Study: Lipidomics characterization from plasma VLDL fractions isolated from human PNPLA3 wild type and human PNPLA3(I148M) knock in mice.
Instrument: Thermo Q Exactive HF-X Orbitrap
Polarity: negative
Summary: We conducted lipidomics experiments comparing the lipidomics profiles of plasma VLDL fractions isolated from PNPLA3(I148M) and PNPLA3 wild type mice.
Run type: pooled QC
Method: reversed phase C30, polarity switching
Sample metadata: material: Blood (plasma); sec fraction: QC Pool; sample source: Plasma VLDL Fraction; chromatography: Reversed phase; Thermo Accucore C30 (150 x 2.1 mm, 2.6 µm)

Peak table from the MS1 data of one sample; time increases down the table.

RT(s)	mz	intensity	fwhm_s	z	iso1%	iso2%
405	349.8740	9.1e4	13	-	-	-
405	249.4391	8.8e4	14	-	-	-
406	331.9731	9.9e4	20	-	-	-
406	346.8600	9.8e4	106	-	-	-
407	1766.9496	1.5e5	27	-	-	-
407	514.9218	1.3e5	32	-	-	-
407	325.1846	1.3e5	42	-	-	-
407	201.0989	8.4e4	9	-	-	-
408	472.9361	1.5e5	24	-	-	-
408	588.8355	1.4e5	78	-	-	-
408	208.0727	1.1e5	30	-	-	-
409	357.0628	2.1e5	7	-	-	-
409	508.8934	1.1e5	79	-	-	-
409	248.8265	1.0e5	15	-	-	-
410	502.9034	3.3e5	80	-	-	-
410	224.8904	1.5e5	22	-	-	-
410	452.9234	9.4e4	23	-	-	-
411	249.0020	3.6e5	13	-	-	-
411	484.9552	2.0e5	35	-	-	-
411	574.8196	8.6e4	9	-	-	-
412	247.7954	1.1e5	28	-	-	-
412	590.8327	8.6e4	19	-	-	-
413	657.8270	8.5e4	6	-	-	-
414	576.8825	1.5e5	71	-	-	-
414	573.8914	1.2e5	74	-	-	-
415	248.8301	1.3e5	97	-	-	-
416	763.6054	1.3e5	55	-	-	-
416	331.9732	1.0e5	5	-	-	-
417	446.9066	1.3e5	53	-	-	-
418	514.8942	1.1e5	13	-	-	-
418	828.6246	8.6e4	34	-	-	-
419	353.9549	8.8e4	9	-	-	-
420	251.0917	1.0e5	20	-	-	-
420	372.1140	8.8e4	66	-	-	-
421	692.7813	1.1e5	13	-	-	-
421	372.1273	9.1e4	7	-	-	-
422	596.3943	1.8e5	6	1	32	-
422	249.9636	1.3e5	27	-	-	-
423	248.7308	3.4e5	8	-	-	-
423	249.2129	1.9e5	9	-	-	-
